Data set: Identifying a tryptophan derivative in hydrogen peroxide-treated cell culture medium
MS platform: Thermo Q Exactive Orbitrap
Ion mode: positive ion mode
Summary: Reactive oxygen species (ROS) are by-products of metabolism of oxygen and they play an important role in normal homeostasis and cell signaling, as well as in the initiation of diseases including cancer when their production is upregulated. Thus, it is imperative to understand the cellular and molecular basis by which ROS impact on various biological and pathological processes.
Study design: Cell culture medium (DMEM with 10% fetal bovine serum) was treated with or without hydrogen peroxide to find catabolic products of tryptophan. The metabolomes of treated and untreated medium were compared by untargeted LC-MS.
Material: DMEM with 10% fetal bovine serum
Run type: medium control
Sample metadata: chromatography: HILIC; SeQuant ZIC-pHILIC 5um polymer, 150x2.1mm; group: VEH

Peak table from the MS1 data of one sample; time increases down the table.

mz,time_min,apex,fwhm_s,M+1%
239.138,2.43,2.1e5,146,12
212.151,2.43,8.0e4,9,-
212.040,2.43,5.2e4,10,-
313.175,2.45,3.6e4,51,-
339.289,2.47,1.9e5,10,19
788.543,2.47,7.9e4,11,58
194.084,2.47,7.1e4,17,-
766.557,2.47,6.0e4,7,76
383.217,2.47,6.0e4,24,-
814.558,2.47,5.4e4,8,-
577.518,2.47,4.9e4,8,-
362.180,2.50,3.4e5,190,-
904.589,2.50,3.3e5,11,54
838.558,2.50,2.1e5,11,61
385.273,2.50,1.7e5,23,29
762.527,2.50,1.5e5,12,50
902.573,2.50,1.5e5,16,38
884.541,2.50,1.4e5,11,81
627.534,2.50,1.3e5,10,44
648.629,2.50,8.1e4,7,-
836.542,2.50,8.0e4,9,-
212.038,2.50,7.7e4,10,-
644.560,2.50,7.4e4,9,-
646.612,2.50,7.3e4,10,-
812.543,2.50,6.6e4,10,69
412.305,2.50,5.7e4,10,-
625.518,2.50,5.2e4,7,-
449.220,2.50,4.3e4,75,-
877.561,2.50,3.9e4,7,-
311.257,2.50,2.8e4,7,-
566.550,2.53,1.6e5,22,40
369.351,2.53,1.5e5,14,31
662.571,2.53,1.4e5,18,56
682.362,2.53,1.2e5,9,-
728.558,2.53,9.7e4,24,-
612.556,2.53,9.7e4,16,50
638.571,2.53,8.5e4,14,-
660.555,2.53,7.1e4,13,-
610.540,2.53,6.3e4,9,-
212.151,2.53,6.0e4,7,-
540.028,2.53,4.8e4,7,-
634.540,2.53,4.6e4,5,-
878.571,2.53,4.4e4,5,-
381.055,2.53,3.9e4,10,-
538.518,2.55,3.1e5,16,42
362.986,2.55,2.3e5,11,-
389.253,2.55,1.5e5,15,-
748.526,2.55,1.3e5,20,-
532.354,2.55,1.3e5,13,-
434.031,2.55,1.1e5,13,-
433.780,2.55,8.5e4,16,-
815.689,2.55,6.8e4,13,-
292.191,2.55,6.4e4,13,-
839.633,2.55,5.2e4,9,-
405.523,2.55,5.2e4,9,-
638.336,2.57,2.2e5,14,-
752.559,2.57,1.9e5,24,-
334.478,2.57,1.7e5,13,-
362.297,2.57,1.5e5,15,-
776.231,2.57,1.5e5,14,76
540.425,2.57,1.4e5,13,42
334.729,2.57,1.3e5,16,-
483.645,2.57,1.2e5,16,92
405.272,2.57,1.0e5,13,74
568.456,2.57,8.7e4,11,-
347.226,2.57,8.0e4,9,-
774.543,2.57,6.0e4,13,-
663.452,2.60,3.3e5,12,36
818.604,2.60,2.7e5,23,49
702.212,2.60,2.3e5,14,52
628.194,2.60,1.9e5,12,55
720.552,2.60,1.8e5,26,-
393.296,2.60,1.6e5,15,-
487.296,2.60,1.4e5,15,-
445.635,2.60,1.2e5,17,94
568.492,2.60,9.3e4,12,-
722.596,2.60,9.3e4,8,-
351.242,2.60,9.2e4,12,69
357.214,2.60,8.7e4,12,-
764.557,2.60,7.6e4,18,-
427.263,2.60,7.0e4,13,-
384.581,2.60,5.1e4,12,-
750.542,2.63,2.8e5,22,50
820.641,2.63,2.8e5,25,73
520.368,2.63,2.5e5,15,39
820.619,2.63,2.2e5,23,64
363.237,2.63,2.1e5,14,-
294.860,2.63,1.8e5,14,-
496.378,2.63,1.6e5,14,-
389.587,2.63,1.5e5,10,-
184.073,2.63,1.5e5,30,-
838.629,2.63,1.5e5,19,-
465.440,2.63,1.3e5,18,-
540.461,2.63,1.2e5,14,-
790.573,2.63,1.1e5,16,73
794.568,2.63,1.0e5,15,-
429.372,2.63,9.9e4,18,-
850.249,2.63,6.8e4,10,-
768.553,2.67,3.3e5,20,37
750.618,2.67,3.1e5,22,52
744.554,2.67,3.1e5,23,52
794.626,2.67,2.9e5,25,55
384.771,2.67,2.8e5,15,-
94.920,2.67,2.6e5,15,-
489.226,2.67,2.5e5,15,39
813.683,2.67,2.3e5,38,52
797.624,2.67,2.3e5,19,48
692.559,2.67,2.2e5,23,49
441.787,2.67,1.8e5,18,88
256.850,2.67,1.8e5,25,-
730.573,2.67,1.8e5,24,42
402.335,2.67,1.6e5,19,-
340.356,2.67,1.5e5,18,-
419.314,2.67,1.5e5,29,-
544.367,2.67,1.4e5,11,-
480.156,2.67,1.4e5,15,-
758.604,2.67,1.4e5,23,-
766.537,2.67,1.3e5,24,52
796.582,2.67,1.2e5,16,-
780.633,2.67,1.1e5,14,-
447.346,2.67,1.1e5,18,-
753.561,2.67,1.1e5,22,-
785.651,2.67,1.1e5,37,-
740.587,2.67,1.0e5,17,-
758.648,2.67,1.0e5,7,-
444.404,2.67,9.7e4,22,-
399.357,2.67,9.3e4,31,-
714.563,2.67,8.5e4,11,-
460.293,2.67,8.1e4,18,-
749.530,2.67,7.1e4,14,-
387.278,2.69,3.6e5,17,37
129.055,2.69,3.5e5,20,-
226.180,2.69,3.4e5,17,-
409.378,2.69,3.2e5,13,31
388.203,2.69,3.1e5,13,-
678.506,2.69,3.1e5,18,40
111.044,2.69,2.4e5,20,-
690.542,2.69,2.3e5,23,50
147.065,2.69,2.2e5,20,-
477.295,2.69,2.1e5,22,-
754.537,2.69,1.8e5,24,49
241.179,2.69,1.8e5,23,-
722.588,2.69,1.7e5,18,-
800.615,2.69,1.7e5,19,-
451.388,2.69,1.6e5,19,-
448.217,2.69,1.6e5,182,-
721.592,2.69,1.6e5,23,-
404.336,2.69,1.6e5,15,-
554.175,2.69,1.5e5,16,-
775.640,2.69,1.5e5,27,63
209.153,2.69,1.5e5,33,-
389.110,2.69,1.4e5,15,-
811.666,2.69,1.4e5,30,59
420.331,2.69,1.3e5,12,-
702.542,2.69,1.3e5,30,-
682.519,2.69,1.3e5,23,-
386.325,2.69,1.2e5,15,-
371.100,2.69,1.2e5,13,-
355.382,2.69,1.1e5,13,-
398.304,2.69,1.1e5,13,-
338.228,2.69,1.1e5,17,-
692.521,2.69,1.1e5,22,-
482.404,2.69,1.1e5,13,-
721.557,2.69,1.0e5,21,-
272.687,2.69,1.0e5,20,-
740.556,2.69,9.3e4,14,-
722.510,2.69,9.2e4,15,-
778.536,2.69,9.2e4,16,-
369.299,2.69,8.8e4,10,-
94.921,2.69,8.7e4,11,-
740.521,2.69,8.4e4,15,-
800.651,2.69,7.8e4,22,-
750.582,2.69,6.4e4,12,-
452.321,2.73,3.4e5,15,-
299.257,2.73,3.3e5,16,-
399.250,2.73,2.9e5,15,-
397.378,2.73,2.8e5,20,29
244.190,2.73,2.8e5,17,-
298.310,2.73,2.7e5,20,-
440.409,2.73,2.3e5,17,-
83.050,2.73,2.1e5,13,-
352.357,2.73,1.7e5,13,-
792.611,2.73,1.3e5,17,-
223.063,2.73,1.2e5,22,-
468.440,2.73,1.2e5,15,-
702.506,2.73,1.2e5,17,-
550.232,2.73,1.1e5,15,-
420.310,2.73,1.1e5,13,-
675.542,2.73,1.1e5,28,-
252.672,2.73,9.0e4,11,-
534.253,2.73,8.6e4,25,-
88.562,2.73,8.0e4,12,-
405.289,2.76,3.1e5,18,36
449.264,2.76,3.1e5,22,41
701.558,2.76,2.7e5,29,45
327.271,2.76,2.2e5,16,-
417.356,2.76,2.1e5,20,-
140.082,2.76,1.9e5,24,-
316.284,2.76,1.7e5,18,-
387.309,2.76,1.4e5,13,-
424.362,2.76,1.3e5,15,-
346.273,2.76,1.3e5,14,-
446.316,2.76,1.2e5,10,-
468.388,2.76,1.2e5,22,-
382.310,2.76,1.1e5,11,-
338.454,2.76,1.1e5,13,-
616.462,2.76,1.1e5,13,-
739.576,2.76,1.1e5,19,-
297.082,2.76,1.1e5,10,-
334.309,2.76,9.2e4,11,-
526.431,2.76,9.2e4,11,-
452.393,2.76,8.8e4,19,-
438.378,2.76,8.8e4,13,-
370.331,2.76,8.7e4,10,-
676.489,2.76,8.3e4,10,-
341.315,2.76,8.2e4,11,-
363.183,2.76,7.8e4,113,-
422.325,2.76,7.4e4,12,-
804.552,2.76,7.4e4,18,-
320.258,2.79,3.6e5,18,26
307.189,2.79,3.5e5,16,-
279.158,2.79,3.1e5,18,-
314.304,2.79,2.8e5,18,-
295.226,2.79,2.7e5,16,-
355.367,2.79,2.5e5,24,31
396.310,2.79,2.4e5,18,-
340.284,2.79,2.3e5,18,-
380.336,2.79,1.8e5,20,-
368.153,2.79,1.6e5,19,-
296.294,2.79,1.6e5,16,-
294.278,2.79,1.4e5,16,-
384.252,2.79,1.4e5,16,-
419.372,2.79,1.3e5,21,-
558.420,2.79,1.3e5,18,-
336.310,2.79,1.3e5,14,-
330.263,2.79,1.3e5,16,-
394.351,2.79,1.2e5,14,-
358.310,2.79,1.1e5,13,-
379.284,2.79,1.1e5,16,-
350.325,2.79,1.1e5,18,-
449.148,2.79,1.0e5,13,-
429.289,2.79,9.2e4,8,-
512.415,2.79,9.2e4,9,-
273.203,2.79,9.0e4,12,-
440.357,2.79,8.1e4,9,-
293.190,2.82,3.1e5,16,-
286.237,2.82,2.7e5,14,-
348.250,2.82,2.3e5,18,-
322.200,2.82,2.3e5,18,-
326.210,2.82,2.2e5,14,-
237.112,2.82,1.6e5,18,-
416.227,2.82,1.4e5,16,-
359.163,2.82,1.3e5,14,-
388.195,2.82,1.3e5,20,-
174.086,2.82,1.2e5,19,-
325.200,2.82,1.2e5,21,-
253.215,2.82,1.0e5,9,-
281.247,2.82,1.0e5,14,-
360.346,2.82,9.0e4,20,-
300.384,2.82,8.6e4,10,-
396.331,2.82,8.5e4,7,-
324.289,2.82,8.5e4,14,-
294.206,2.85,3.3e5,21,-
704.577,2.85,3.2e5,34,56
277.711,2.85,2.7e5,20,28
271.226,2.85,2.6e5,16,-
500.378,2.85,2.3e5,18,-
277.179,2.85,2.0e5,16,-
295.190,2.85,2.0e5,14,-
277.215,2.85,1.6e5,12,-
435.386,2.85,1.5e5,20,-
404.355,2.85,1.5e5,14,-
315.174,2.85,1.3e5,18,-
326.195,2.85,1.3e5,10,-
507.183,2.85,1.3e5,15,-
288.252,2.85,1.2e5,16,-
329.004,2.85,1.1e5,16,-
161.096,2.85,1.1e5,12,-
296.258,2.85,1.0e5,19,-
406.351,2.85,1.0e5,18,-
134.096,2.85,1.0e5,14,-
228.232,2.85,8.9e4,22,-
355.216,2.85,8.8e4,20,-
332.279,2.85,8.7e4,8,-
309.169,2.85,8.7e4,8,-
298.273,2.88,3.2e5,18,-
297.242,2.88,2.1e5,14,-
401.340,2.88,2.1e5,26,-
221.117,2.88,2.0e5,20,-
302.232,2.88,2.0e5,12,-
91.055,2.88,2.0e5,20,-
239.127,2.88,1.8e5,15,-
286.273,2.88,1.8e5,14,-
305.174,2.88,1.7e5,14,-
328.211,2.88,1.6e5,14,-
429.206,2.88,1.6e5,15,-
327.007,2.88,1.3e5,17,-
271.282,2.88,1.3e5,12,-
345.232,2.88,1.2e5,22,-
304.262,2.88,1.2e5,22,-
235.132,2.88,1.1e5,20,-
394.146,2.88,1.1e5,14,-
352.305,2.88,1.1e5,12,-
249.111,2.88,1.0e5,14,-
285.205,2.88,1.0e5,14,-
276.216,2.88,1.0e5,10,-
349.226,2.88,9.5e4,7,-
86.619,2.88,7.5e4,6,-
262.143,2.88,7.2e4,16,-
118.065,2.91,3.2e5,20,-
258.206,2.91,3.0e5,13,-
190.049,2.91,2.7e5,12,-
210.135,2.91,2.4e5,8,-
413.176,2.91,2.2e5,19,-
369.169,2.91,1.8e5,12,-
269.210,2.91,1.8e5,15,-
119.049,2.91,1.6e5,20,-
307.153,2.91,1.4e5,12,-
330.115,2.91,1.4e5,13,-
313.236,2.91,1.3e5,16,-
413.322,2.91,1.2e5,18,-
314.247,2.91,1.2e5,13,-
314.268,2.91,1.1e5,12,-
315.252,2.91,1.1e5,14,-
294.242,2.91,1.0e5,13,-
380.190,2.91,1.0e5,69,-
485.357,2.91,1.0e5,8,-
281.101,2.91,9.7e4,12,-
308.279,2.91,9.5e4,12,-
399.227,2.91,9.1e4,8,-
98.888,2.91,8.8e4,6,-
191.143,2.91,8.6e4,22,-
456.315,2.91,8.1e4,10,-
359.211,2.91,7.9e4,8,-
357.168,2.91,7.2e4,10,-
209.059,2.93,2.3e5,13,-
233.193,2.93,2.0e5,15,-
178.112,2.93,1.9e5,15,-
367.268,2.93,1.8e5,11,-
278.247,2.93,1.8e5,17,-
241.085,2.93,1.7e5,13,-
232.169,2.93,1.4e5,13,-
246.148,2.93,1.3e5,13,-
291.158,2.93,1.3e5,11,-
812.613,2.93,1.3e5,18,-
267.185,2.93,1.2e5,14,-
328.153,2.93,1.1e5,14,-
270.184,2.93,1.1e5,16,-
345.274,2.93,9.0e4,8,-
672.408,2.93,8.7e4,17,-
255.122,2.93,7.5e4,10,-
364.190,2.93,7.4e4,27,-
269.174,2.93,7.3e4,21,-
213.148,2.93,7.2e4,8,-
400.243,2.93,7.2e4,28,-
194.140,2.96,1.7e5,10,-
225.148,2.96,1.5e5,16,-
300.231,2.96,1.2e5,18,-
177.113,2.96,1.1e5,8,-
283.132,2.96,8.9e4,6,-
218.066,2.96,8.6e4,10,-
385.986,2.96,6.6e4,14,-
694.421,2.96,6.4e4,10,-
253.179,2.96,6.3e4,18,-
237.148,2.96,6.2e4,17,-
444.223,2.96,6.2e4,8,-
272.185,2.99,1.9e5,11,-
206.066,2.99,1.9e5,11,-
508.375,2.99,1.7e5,22,-
300.064,2.99,9.2e4,13,-
628.382,2.99,8.9e4,16,-
211.169,2.99,8.2e4,8,-
274.164,2.99,7.7e4,17,-
267.061,2.99,6.2e4,8,-
116.053,3.02,3.5e5,16,-
358.979,3.02,3.2e5,26,-
255.158,3.02,2.8e5,14,-
272.131,3.02,2.2e5,11,-
276.138,3.02,1.5e5,11,-
434.338,3.02,1.3e5,18,-
286.310,3.02,1.3e5,18,-
95.086,3.02,1.3e5,49,-
544.338,3.02,1.2e5,19,-
200.200,3.02,1.1e5,13,-
327.336,3.02,1.0e5,21,-
584.355,3.02,1.0e5,21,-
466.328,3.02,9.2e4,18,-
510.391,3.02,8.6e4,19,-
510.355,3.02,8.1e4,16,-
224.185,3.02,7.1e4,8,-
283.190,3.02,6.6e4,17,-
257.057,3.02,6.5e4,6,-
672.908,3.02,6.1e4,12,-
584.428,3.02,5.9e4,14,-
243.127,3.04,1.8e5,12,-
213.091,3.04,1.7e5,15,-
207.159,3.04,1.5e5,11,-
360.977,3.04,1.5e5,24,-
203.121,3.04,1.1e5,9,-
274.083,3.04,1.1e5,11,-
